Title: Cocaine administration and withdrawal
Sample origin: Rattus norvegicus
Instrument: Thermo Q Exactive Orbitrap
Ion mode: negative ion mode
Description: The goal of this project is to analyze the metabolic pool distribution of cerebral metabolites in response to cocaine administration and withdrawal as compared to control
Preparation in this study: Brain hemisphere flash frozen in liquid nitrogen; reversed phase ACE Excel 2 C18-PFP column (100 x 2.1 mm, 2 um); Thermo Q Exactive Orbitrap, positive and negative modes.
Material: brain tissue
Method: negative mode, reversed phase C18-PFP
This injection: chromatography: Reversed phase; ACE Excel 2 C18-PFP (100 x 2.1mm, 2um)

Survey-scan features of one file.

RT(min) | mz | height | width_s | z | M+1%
5.14 | 507.3 | 5.6e3 | 2 | - | -
5.15 | 448.4 | 3.8e4 | 2 | 1 | 36
5.15 | 235.3 | 2.1e4 | 3 | - | -
5.15 | 951.2 | 1.7e4 | 5 | - | -
5.15 | 408.4 | 1.7e4 | 2 | - | -
5.15 | 305.3 | 1.2e4 | 2 | - | -
5.15 | 563.3 | 1.1e4 | 2 | - | -
5.15 | 795.7 | 1.0e4 | 3 | - | -
5.15 | 784.9 | 9.7e3 | 5 | - | -
5.15 | 791.4 | 9.7e3 | 5 | - | -
5.15 | 486.4 | 8.7e3 | 1 | - | -
5.15 | 416.3 | 8.0e3 | 2 | - | -
5.15 | 541.5 | 7.5e3 | 3 | - | -
5.15 | 701.3 | 7.2e3 | 3 | - | -
5.15 | 588.4 | 7.1e3 | 2 | - | -
5.15 | 825.2 | 6.7e3 | 3 | - | -
5.15 | 759.3 | 6.5e3 | 2 | - | -
5.15 | 973.3 | 6.2e3 | 10 | - | -
5.15 | 743.7 | 5.8e3 | 3 | - | -
5.15 | 675.8 | 5.3e3 | 3 | - | -
5.15 | 777.3 | 5.3e3 | 8 | - | -
5.15 | 457.4 | 3.7e4 | 2 | - | -
5.15 | 267.3 | 3.3e4 | 2 | 1 | 26
5.15 | 402.2 | 2.9e4 | 2 | - | -
5.15 | 381.3 | 2.1e4 | 3 | - | -
5.15 | 476.3 | 9.9e3 | 5 | - | -
5.15 | 834.4 | 9.5e3 | 6 | - | -
5.15 | 803.2 | 9.1e3 | 4 | - | -
5.15 | 863.7 | 8.7e3 | 2 | - | -
5.15 | 492.5 | 8.5e3 | 3 | - | -
5.15 | 514.2 | 8.4e3 | 3 | - | -
5.15 | 860.8 | 7.1e3 | 3 | - | -
5.15 | 564.4 | 6.7e3 | 3 | - | -
5.15 | 534.4 | 6.5e3 | 3 | - | -
5.15 | 437.4 | 6.1e3 | 3 | - | -
5.15 | 739.3 | 5.9e3 | 6 | - | -
5.15 | 816.3 | 5.5e3 | 3 | - | -
5.15 | 550.5 | 5.2e3 | 10 | - | -
5.16 | 470.4 | 3.9e4 | 2 | - | -
5.16 | 471.2 | 2.7e4 | 2 | - | -
